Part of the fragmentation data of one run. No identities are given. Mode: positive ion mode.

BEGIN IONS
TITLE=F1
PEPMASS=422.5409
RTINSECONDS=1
131.002 805
149.012 999
151.011 115
167.024 559
223.052 135
351.962 123
415.971 181
END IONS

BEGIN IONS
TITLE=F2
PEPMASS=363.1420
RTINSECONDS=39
86.034 143
148.039 56
176.070 50
177.011 55
232.109 75
260.104 375
265.154 47
278.116 479
304.094 999
305.098 148
END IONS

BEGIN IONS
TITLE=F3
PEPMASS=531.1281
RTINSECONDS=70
145.061 999
146.064 76
160.007 61
179.017 105
192.998 51
195.013 584
196.014 84
207.011 105
236.040 93
264.033 518
END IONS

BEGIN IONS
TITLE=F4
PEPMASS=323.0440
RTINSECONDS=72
134.974 160
148.991 319
149.010 123
164.985 999
177.021 125
187.005 97
205.016 154
206.998 122
213.122 214
261.045 172
END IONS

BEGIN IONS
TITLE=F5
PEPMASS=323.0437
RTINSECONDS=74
116.963 105
134.974 88
148.990 343
164.985 999
177.020 121
187.006 91
205.017 146
206.995 86
213.124 122
261.041 142
END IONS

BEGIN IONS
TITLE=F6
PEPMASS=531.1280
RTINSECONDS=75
130.051 70
145.061 999
146.065 51
179.015 94
195.011 363
196.015 89
207.009 100
236.038 100
264.035 555
298.064 46
END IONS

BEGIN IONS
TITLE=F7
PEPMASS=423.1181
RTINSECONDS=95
107.049 129
149.012 96
185.012 187
203.023 556
221.034 999
239.045 199
249.030 110
277.061 841
329.034 77
331.072 110
END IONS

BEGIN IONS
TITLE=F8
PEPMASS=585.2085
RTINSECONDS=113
130.064 42
158.097 591
159.100 41
163.041 54
168.084 30
188.072 170
214.088 328
215.090 49
231.114 999
232.116 155
END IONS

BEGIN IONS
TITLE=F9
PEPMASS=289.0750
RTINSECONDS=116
131.002 273
135.045 251
145.028 152
149.014 339
158.097 186
163.040 999
164.045 84
167.024 230
237.031 91
245.034 107
END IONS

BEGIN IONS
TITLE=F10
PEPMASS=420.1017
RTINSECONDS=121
135.044 131
145.029 86
149.011 66
163.040 999
164.043 114
231.019 66
249.027 77
255.017 57
273.029 93
411.059 100
END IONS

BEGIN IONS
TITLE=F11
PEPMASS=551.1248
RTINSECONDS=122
145.026 63
163.040 999
164.044 126
199.097 38
249.025 45
273.032 39
377.089 86
393.053 42
411.063 101
429.078 107
END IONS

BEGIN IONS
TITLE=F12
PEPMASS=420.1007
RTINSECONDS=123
135.046 150
145.029 100
149.013 77
163.040 999
164.044 95
231.018 53
249.030 42
255.020 53
273.028 129
411.061 93
END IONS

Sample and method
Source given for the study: food metagenome
Mass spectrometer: maXis
Extract: methanol
Time: day 90 of fermentation
Latitude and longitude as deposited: 33.09 N, 116.64 W
Method: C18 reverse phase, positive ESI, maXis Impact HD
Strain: apple variety Granny
Material: particulate matter from fermenting juice
Data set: GFOP - Food - Plate1-26;28
